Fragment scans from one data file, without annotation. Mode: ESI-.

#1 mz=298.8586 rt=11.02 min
{"mass": [298.857, 240.981, 185.914, 143.988], "rel": [100, 83, 71, 71]}

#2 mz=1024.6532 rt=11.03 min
{"mass": [96.970, 78.959, 176.936, 194.946, 541.283, 501.124, 196.884, 223.011, 305.248, 358.279], "rel": [100, 29, 7, 7, 6, 6, 6, 6, 5, 5]}

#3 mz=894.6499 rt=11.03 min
{"mass": [96.970, 78.959, 525.333, 424.026, 95.948, 124.949, 144.173], "rel": [100, 26, 6, 5, 5, 5, 5]}

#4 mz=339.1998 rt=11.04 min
{"mass": [339.200, 251.988, 160.985, 72.961, 169.796], "rel": [100, 2, 2, 2, 2]}

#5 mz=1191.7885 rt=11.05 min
{"mass": [152.996, 281.249, 435.252, 1191.790, 699.499, 417.241, 171.007, 491.281], "rel": [100, 95, 44, 43, 24, 21, 4, 4]}

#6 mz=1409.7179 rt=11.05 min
{"mass": [1213.773, 281.249, 152.996, 593.231, 857.473, 611.347, 661.121, 386.804, 957.001, 417.241], "rel": [100, 28, 14, 13, 8, 8, 8, 7, 7, 6]}

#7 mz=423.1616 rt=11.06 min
{"mass": [325.185, 325.966, 309.117, 118.061], "rel": [100, 19, 3, 3]}

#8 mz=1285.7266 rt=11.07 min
{"mass": [1187.756, 281.249, 152.995, 255.233, 593.224, 831.461, 391.226, 848.502, 897.532, 974.051], "rel": [100, 34, 23, 17, 13, 11, 6, 4, 4, 4]}

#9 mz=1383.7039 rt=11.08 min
{"mass": [1187.755, 152.996, 722.004, 593.236, 540.687, 418.856, 495.258, 101.999], "rel": [100, 11, 9, 9, 9, 8, 8, 7]}

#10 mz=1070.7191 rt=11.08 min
{"mass": [96.970, 78.959], "rel": [100, 43]}

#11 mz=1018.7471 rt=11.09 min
{"mass": [972.728, 96.969, 89.024, 783.620, 355.735], "rel": [100, 53, 36, 35, 34]}

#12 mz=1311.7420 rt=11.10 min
{"mass": [1213.773, 281.249, 152.996, 593.229, 563.995, 1214.766, 759.909, 706.866, 541.150, 383.099], "rel": [100, 44, 29, 13, 4, 4, 3, 3, 3, 3]}

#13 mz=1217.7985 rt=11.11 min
{"mass": [152.995, 281.249, 1039.263, 96.969, 337.409, 146.120, 543.953, 435.251, 689.731, 272.192], "rel": [100, 35, 18, 18, 17, 17, 16, 16, 16, 15]}

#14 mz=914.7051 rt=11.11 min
{"mass": [96.969, 620.766, 609.112, 247.265, 281.250, 606.616, 248.924, 375.030], "rel": [100, 95, 92, 91, 85, 83, 80, 75]}

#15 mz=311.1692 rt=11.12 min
{"mass": [311.169, 183.012], "rel": [100, 3]}

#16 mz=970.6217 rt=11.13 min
{"mass": [367.358, 785.601, 152.996, 872.651, 78.959, 281.249, 503.350, 906.269, 692.073, 205.817], "rel": [100, 68, 52, 36, 22, 22, 22, 11, 11, 11]}

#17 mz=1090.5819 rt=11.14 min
{"mass": [894.625, 367.359, 872.640, 152.995, 630.377, 281.249, 501.714, 953.731, 503.354, 96.970], "rel": [100, 69, 65, 35, 25, 24, 22, 20, 19, 19]}

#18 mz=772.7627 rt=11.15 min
{"mass": [442.809, 460.820, 478.829, 424.798, 96.970, 194.947, 537.675, 576.805, 540.438, 334.360], "rel": [100, 77, 77, 58, 26, 21, 20, 19, 17, 16]}

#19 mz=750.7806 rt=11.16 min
{"mass": [456.847, 420.826, 438.837, 194.947, 216.928, 96.970, 318.876, 176.936, 336.888, 546.567], "rel": [100, 54, 41, 31, 17, 15, 12, 11, 10, 10]}

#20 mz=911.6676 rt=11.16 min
{"mass": [96.970, 78.959, 799.675], "rel": [100, 30, 14]}

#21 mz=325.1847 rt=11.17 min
{"mass": [325.185, 183.012, 160.032, 78.106, 150.035, 59.984], "rel": [100, 2, 1, 1, 1, 1]}

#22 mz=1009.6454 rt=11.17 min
{"mass": [96.970, 78.959, 799.677, 911.666, 194.947], "rel": [100, 49, 22, 21, 4]}

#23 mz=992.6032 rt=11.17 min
{"mass": [367.357, 152.996, 894.619, 281.249, 542.433, 134.142, 657.549, 527.923, 72.053, 158.811], "rel": [100, 46, 34, 32, 31, 28, 28, 28, 26, 24]}

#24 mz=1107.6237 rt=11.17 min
{"mass": [96.970, 911.663, 78.959, 799.677, 176.936, 194.947, 155.184, 540.898, 642.794, 431.953], "rel": [100, 64, 39, 19, 8, 6, 4, 4, 4, 3]}

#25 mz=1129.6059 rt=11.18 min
{"mass": [216.928, 198.918, 96.970, 78.959, 1128.067, 1088.813, 133.928, 87.884, 105.066], "rel": [100, 76, 54, 25, 4, 4, 3, 3, 3]}

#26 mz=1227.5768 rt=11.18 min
{"mass": [216.928, 198.918, 96.970, 911.661, 314.905, 520.896, 359.937, 176.936, 148.948, 1101.123], "rel": [100, 54, 35, 6, 5, 4, 4, 4, 4, 3]}

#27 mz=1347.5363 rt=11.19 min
{"mass": [318.877, 336.887, 300.869, 216.928, 96.970, 1198.105, 589.599, 653.930, 380.842, 541.831], "rel": [100, 87, 73, 43, 17, 11, 10, 9, 9, 8]}

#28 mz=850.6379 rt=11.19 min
{"mass": [305.249, 365.343, 347.389, 839.448, 75.884, 485.291, 111.103], "rel": [100, 35, 6, 6, 5, 5, 4]}

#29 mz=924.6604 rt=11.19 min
{"mass": [96.970, 78.959], "rel": [100, 34]}

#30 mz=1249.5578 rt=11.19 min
{"mass": [300.867, 318.877, 336.888, 216.929, 96.970, 739.059, 428.986, 509.503, 198.918, 119.135], "rel": [100, 92, 48, 38, 32, 9, 8, 8, 8, 7]}

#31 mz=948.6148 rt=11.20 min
{"mass": [305.248, 365.342, 850.629, 270.782, 166.791, 128.926, 111.982], "rel": [100, 39, 12, 7, 7, 7, 7]}

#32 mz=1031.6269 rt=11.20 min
{"mass": [198.918, 216.929, 96.969, 78.959, 841.933, 274.236, 746.350, 454.110, 317.172, 273.775], "rel": [100, 96, 84, 48, 13, 12, 12, 11, 11, 11]}

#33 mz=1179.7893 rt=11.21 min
{"mass": [152.996, 281.249, 1179.777, 435.251, 255.233, 687.495, 269.248, 295.264, 773.792, 599.105], "rel": [100, 30, 30, 26, 20, 13, 12, 11, 6, 6]}

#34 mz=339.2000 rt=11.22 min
{"mass": [339.200, 302.872, 183.013, 78.959, 112.984, 308.949, 151.087, 99.850, 94.925, 122.006], "rel": [100, 3, 3, 3, 3, 3, 2, 2, 2, 2]}

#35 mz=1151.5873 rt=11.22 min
{"mass": [318.877, 300.867, 96.969, 216.927, 1032.115, 127.833, 316.883], "rel": [100, 76, 39, 31, 29, 24, 23]}

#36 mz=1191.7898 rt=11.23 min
{"mass": [152.996, 281.249, 1191.793, 435.253, 699.504, 417.242, 189.143, 111.107, 558.515, 155.959], "rel": [100, 66, 38, 34, 10, 8, 6, 5, 5, 5]}

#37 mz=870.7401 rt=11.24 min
{"mass": [442.808, 460.824, 536.870, 189.847], "rel": [100, 87, 75, 55]}

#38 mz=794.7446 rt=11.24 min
{"mass": [305.249, 544.764, 580.777, 526.745, 130.151, 227.138, 109.114, 70.884], "rel": [100, 89, 73, 65, 50, 47, 43, 40]}

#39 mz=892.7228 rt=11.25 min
{"mass": [526.748, 96.970, 598.789, 75.014, 76.028, 175.975, 80.997], "rel": [100, 91, 75, 69, 58, 55, 54]}

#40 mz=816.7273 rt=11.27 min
{"mass": [314.290, 514.249, 719.818, 640.501, 202.110, 171.151], "rel": [100, 92, 87, 86, 78, 70]}

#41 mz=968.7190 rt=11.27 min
{"mass": [460.817, 576.805, 162.987, 513.316, 642.767, 618.086], "rel": [100, 77, 57, 55, 55, 54]}

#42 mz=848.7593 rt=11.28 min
{"mass": [456.846, 194.946, 438.834, 96.970, 295.980, 603.085, 615.806, 388.886, 581.170, 540.089], "rel": [100, 63, 33, 26, 20, 19, 18, 18, 17, 16]}

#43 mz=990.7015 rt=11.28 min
{"mass": [598.785, 544.759, 790.412, 933.761, 808.338, 915.567, 96.970, 332.237, 119.147, 121.871], "rel": [100, 35, 28, 27, 27, 26, 25, 23, 22, 21]}

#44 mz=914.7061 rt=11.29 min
{"mass": [96.969, 566.739, 602.761, 279.725, 202.099], "rel": [100, 68, 65, 63, 49]}

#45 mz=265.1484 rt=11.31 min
{"mass": [265.148, 96.960], "rel": [100, 30]}

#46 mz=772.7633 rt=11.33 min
{"mass": [442.806, 424.797, 460.818, 478.828, 96.970, 576.808, 540.789, 216.928, 194.946, 176.938], "rel": [100, 61, 58, 39, 30, 17, 14, 14, 13, 11]}

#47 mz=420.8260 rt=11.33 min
{"mass": [80.965, 152.950, 149.825, 332.949, 54.995], "rel": [100, 20, 18, 17, 14]}

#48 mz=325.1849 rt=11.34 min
{"mass": [325.185, 183.012, 167.974, 119.953, 83.909], "rel": [100, 3, 1, 1, 1]}

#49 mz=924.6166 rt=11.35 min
{"mass": [281.248, 365.342, 826.637, 96.970, 371.253, 336.892, 540.959, 199.924, 68.012], "rel": [100, 32, 24, 12, 6, 6, 6, 5, 5]}

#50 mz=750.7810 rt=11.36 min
{"mass": [456.847, 420.826, 96.970, 438.836, 194.946, 318.876, 176.936, 216.928, 402.815, 78.959], "rel": [100, 58, 43, 39, 27, 26, 25, 13, 9, 8]}

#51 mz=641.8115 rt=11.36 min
{"mass": [96.970, 176.936, 194.947, 344.965, 623.853, 535.778, 413.269, 523.150, 74.097], "rel": [100, 76, 62, 20, 18, 18, 18, 17, 13]}

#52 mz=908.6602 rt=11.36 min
{"mass": [96.970, 78.959, 194.946], "rel": [100, 29, 3]}

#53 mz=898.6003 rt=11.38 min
{"mass": [281.249, 339.327, 800.620, 367.356, 96.970, 503.351, 78.959, 540.837, 330.986, 152.996], "rel": [100, 34, 27, 9, 8, 5, 5, 5, 4, 4]}

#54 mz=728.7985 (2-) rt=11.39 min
{"mass": [336.887, 434.865, 318.876, 194.947, 576.810, 383.352, 970.769, 539.422, 430.798, 145.253], "rel": [100, 41, 40, 19, 15, 13, 12, 12, 11, 11]}

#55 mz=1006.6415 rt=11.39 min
{"mass": [96.970, 78.959, 176.936, 194.946, 328.886, 179.026, 214.970], "rel": [100, 34, 25, 20, 4, 4, 3]}

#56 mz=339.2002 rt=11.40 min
{"mass": [339.200, 302.871, 96.969, 91.104, 78.993, 164.852], "rel": [100, 5, 4, 2, 2, 2]}

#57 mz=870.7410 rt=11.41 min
{"mass": [576.805, 442.809, 478.827, 460.818, 586.221, 778.286, 140.861, 282.886], "rel": [100, 52, 40, 39, 27, 26, 25, 21]}

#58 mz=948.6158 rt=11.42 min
{"mass": [303.234, 367.357, 850.637, 116.835, 91.038, 191.162, 66.025], "rel": [100, 46, 32, 5, 5, 5, 4]}

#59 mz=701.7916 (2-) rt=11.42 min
{"mass": [194.947, 96.970, 718.748, 176.936, 620.769, 451.754, 226.748, 354.385, 596.136, 517.455], "rel": [100, 86, 67, 65, 29, 17, 17, 16, 15, 14]}

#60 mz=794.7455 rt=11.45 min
{"mass": [544.755, 96.970, 526.745, 580.775, 598.786, 464.787, 216.931, 335.210, 553.193, 174.809], "rel": [100, 89, 48, 46, 34, 32, 24, 24, 23, 23]}

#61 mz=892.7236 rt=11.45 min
{"mass": [598.789, 544.756, 504.048, 556.307, 562.761, 192.095, 62.924, 100.041, 79.095], "rel": [100, 45, 29, 29, 28, 26, 24, 23, 22]}

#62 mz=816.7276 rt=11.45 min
{"mass": [584.745, 201.014, 96.969, 768.028, 765.370, 150.873, 564.892], "rel": [100, 76, 76, 75, 69, 66, 65]}

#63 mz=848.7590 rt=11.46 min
{"mass": [456.845, 194.946, 438.836, 420.824, 96.969, 718.453, 176.936, 538.311, 201.055, 87.881], "rel": [100, 91, 32, 29, 26, 19, 18, 17, 16, 16]}

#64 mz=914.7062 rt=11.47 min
{"mass": [96.969, 620.773, 646.705, 80.891, 125.106, 69.040], "rel": [100, 36, 28, 25, 24, 22]}

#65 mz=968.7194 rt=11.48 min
{"mass": [576.803, 194.947, 460.817, 442.809, 96.970, 478.831, 875.292, 277.880], "rel": [100, 43, 40, 34, 31, 24, 23, 21]}

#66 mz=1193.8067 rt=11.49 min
{"mass": [152.996, 283.265, 1193.796, 701.515, 281.248, 435.248, 419.257, 830.471, 379.022, 438.329], "rel": [100, 36, 31, 13, 12, 11, 10, 8, 7, 7]}

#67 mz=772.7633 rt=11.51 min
{"mass": [442.807, 460.821, 478.832, 96.970, 424.795, 194.946, 176.936, 522.781, 540.779, 537.465], "rel": [100, 94, 72, 63, 42, 19, 19, 17, 15, 13]}

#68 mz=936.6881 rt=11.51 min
{"mass": [648.002, 255.206, 339.227, 482.503], "rel": [100, 98, 97, 96]}

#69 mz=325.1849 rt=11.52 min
{"mass": [325.184, 183.012, 163.856, 222.226, 75.875, 72.946], "rel": [100, 1, 1, 1, 1, 1]}

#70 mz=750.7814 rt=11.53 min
{"mass": [456.847, 420.828, 438.835, 194.947, 96.970, 176.936, 216.929, 300.868, 672.392, 402.816], "rel": [100, 59, 35, 34, 25, 15, 11, 8, 7, 7]}

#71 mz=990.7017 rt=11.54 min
{"mass": [598.795, 96.970, 562.764, 194.946, 549.198, 504.581, 469.263, 362.044, 87.883, 298.170], "rel": [100, 69, 49, 39, 37, 33, 33, 30, 29, 28]}

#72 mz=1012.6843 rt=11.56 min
{"mass": [513.829, 475.515, 96.970, 348.763, 103.928], "rel": [100, 99, 93, 83, 80]}

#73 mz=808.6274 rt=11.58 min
{"mass": [305.249, 544.314, 406.741, 555.506, 96.969, 194.946, 350.041, 162.928], "rel": [100, 6, 6, 6, 6, 6, 5, 5]}

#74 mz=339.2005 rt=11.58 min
{"mass": [339.200, 96.969, 267.309, 125.904], "rel": [100, 4, 3, 2]}

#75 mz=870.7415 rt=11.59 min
{"mass": [576.804, 460.815, 194.947, 478.827, 442.807, 96.969, 424.794, 176.937, 757.692, 529.067], "rel": [100, 75, 51, 50, 44, 28, 26, 25, 24, 23]}

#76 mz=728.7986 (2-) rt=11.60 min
{"mass": [336.888, 434.864, 194.946, 318.876, 576.804, 199.693, 133.784, 127.613, 125.056, 116.051], "rel": [100, 42, 39, 33, 15, 10, 8, 8, 8, 6]}

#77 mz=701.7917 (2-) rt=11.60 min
{"mass": [194.947, 96.970, 176.936, 718.748, 816.729, 216.928, 620.759, 756.327, 172.619, 123.843], "rel": [100, 77, 68, 67, 19, 15, 14, 12, 11, 11]}

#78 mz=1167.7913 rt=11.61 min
{"mass": [152.996, 1167.798, 283.265, 255.232, 545.503, 613.183, 809.484, 543.814, 109.105, 171.816], "rel": [100, 34, 33, 18, 10, 10, 9, 9, 9, 9]}

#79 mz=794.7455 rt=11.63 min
{"mass": [544.757, 96.970, 526.749, 464.791, 194.947, 326.102, 495.317, 647.776, 94.028], "rel": [100, 90, 51, 33, 29, 25, 25, 23, 19]}

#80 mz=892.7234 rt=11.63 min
{"mass": [544.757, 598.787, 580.777, 526.746, 96.970, 464.786, 547.846, 329.180, 176.937, 417.825], "rel": [100, 83, 50, 47, 35, 27, 26, 25, 24, 24]}

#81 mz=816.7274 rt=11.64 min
{"mass": [96.970, 568.885, 458.220, 566.739, 776.440, 695.240, 584.743, 217.969, 485.170, 378.266], "rel": [100, 73, 72, 70, 69, 65, 65, 58, 58, 52]}

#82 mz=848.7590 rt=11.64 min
{"mass": [456.848, 96.970, 438.837, 420.826, 176.936, 464.769, 194.947, 168.155, 438.750, 71.910], "rel": [100, 32, 25, 22, 20, 17, 17, 16, 15, 14]}

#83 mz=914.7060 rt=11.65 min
{"mass": [96.969, 566.735, 684.416, 537.605, 241.076], "rel": [100, 89, 63, 62, 59]}

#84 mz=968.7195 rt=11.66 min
{"mass": [460.817, 576.804, 478.830, 96.970, 194.947, 597.173, 303.371, 267.042, 633.648, 117.022], "rel": [100, 86, 66, 62, 55, 53, 50, 50, 47, 41]}

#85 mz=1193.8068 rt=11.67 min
{"mass": [152.996, 283.265, 1193.797, 281.250, 435.252, 701.511, 419.255, 437.264, 96.970, 171.007], "rel": [100, 51, 39, 36, 25, 16, 10, 7, 6, 5]}

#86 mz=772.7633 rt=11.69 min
{"mass": [442.806, 460.816, 478.828, 96.970, 424.797, 194.947, 576.805, 540.787, 176.936, 522.777], "rel": [100, 79, 71, 65, 59, 48, 24, 17, 14, 13]}

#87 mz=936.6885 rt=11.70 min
{"mass": [96.970, 78.959, 400.358, 72.977, 545.084, 507.906, 91.029, 317.672, 219.036], "rel": [100, 60, 60, 57, 57, 56, 54, 50, 47]}

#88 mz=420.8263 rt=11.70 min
{"mass": [91.324, 80.965, 97.655, 64.593, 57.754, 62.754, 83.802], "rel": [100, 93, 23, 23, 23, 19, 18]}

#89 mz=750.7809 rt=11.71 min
{"mass": [456.847, 438.836, 420.824, 194.947, 96.970, 176.936, 216.929, 318.876, 402.813, 336.884], "rel": [100, 59, 52, 44, 36, 26, 25, 12, 12, 9]}

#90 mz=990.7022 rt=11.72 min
{"mass": [544.761, 96.969, 598.791, 580.778, 571.767, 811.811, 506.835, 372.894, 327.187, 240.211], "rel": [100, 43, 39, 37, 28, 28, 27, 27, 26, 25]}

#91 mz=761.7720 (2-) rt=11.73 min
{"mass": [194.947, 176.936, 838.712, 691.629, 1395.970, 686.702, 594.511, 202.102, 376.668, 157.994], "rel": [100, 82, 67, 27, 22, 22, 19, 18, 17, 15]}

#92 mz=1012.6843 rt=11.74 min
{"mass": [194.946, 96.969, 620.771, 116.056, 740.480, 683.783, 537.029, 846.544, 74.081], "rel": [100, 79, 77, 75, 69, 68, 66, 61, 45]}

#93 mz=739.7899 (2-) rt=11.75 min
{"mass": [194.946, 696.763, 598.791, 176.936, 314.907, 427.039, 1115.427, 293.541, 472.138, 421.496], "rel": [100, 76, 57, 55, 18, 16, 16, 15, 14, 14]}

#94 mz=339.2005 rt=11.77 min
{"mass": [339.200, 200.921, 78.959, 96.970, 205.171, 80.996], "rel": [100, 4, 4, 4, 3, 3]}

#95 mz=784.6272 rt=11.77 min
{"mass": [281.249, 96.970, 784.625, 623.121, 380.801, 607.228, 63.941], "rel": [100, 11, 8, 6, 6, 6, 4]}

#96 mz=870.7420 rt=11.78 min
{"mass": [460.817, 576.806, 478.828, 96.970, 194.946, 442.808, 176.937, 462.881, 134.061, 424.795], "rel": [100, 90, 80, 71, 34, 32, 31, 21, 19, 18]}

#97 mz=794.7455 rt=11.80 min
{"mass": [526.744, 96.969, 544.756, 580.777, 562.769, 598.781, 464.787, 482.802, 650.281, 198.919], "rel": [100, 90, 67, 32, 29, 22, 19, 19, 17, 16]}

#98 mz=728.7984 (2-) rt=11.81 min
{"mass": [336.888, 194.947, 434.865, 576.810, 318.876, 176.936, 551.637, 960.775, 129.833, 539.040], "rel": [100, 41, 24, 21, 21, 13, 13, 12, 12, 11]}

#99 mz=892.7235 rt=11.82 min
{"mass": [598.789, 544.755, 96.970, 580.776, 216.929, 579.663, 637.486, 176.935, 547.426, 117.896], "rel": [100, 78, 43, 32, 25, 24, 24, 22, 20, 18]}

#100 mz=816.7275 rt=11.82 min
{"mass": [96.970, 584.749, 583.457, 272.268, 774.427, 445.052, 167.208], "rel": [100, 72, 57, 57, 55, 53, 49]}

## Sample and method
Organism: Homo sapiens
MS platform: Thermo Q Exactive Orbitrap
This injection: strain: LNCaP AI; material: LNCaP AI cells; extract: butanol-methanol (1:1); method: negative polarity, reversed-phase C18; chromatography: Reversed phase; Acquity CSH C18 (100 x 2.1mm, 1.7um)
Dataset: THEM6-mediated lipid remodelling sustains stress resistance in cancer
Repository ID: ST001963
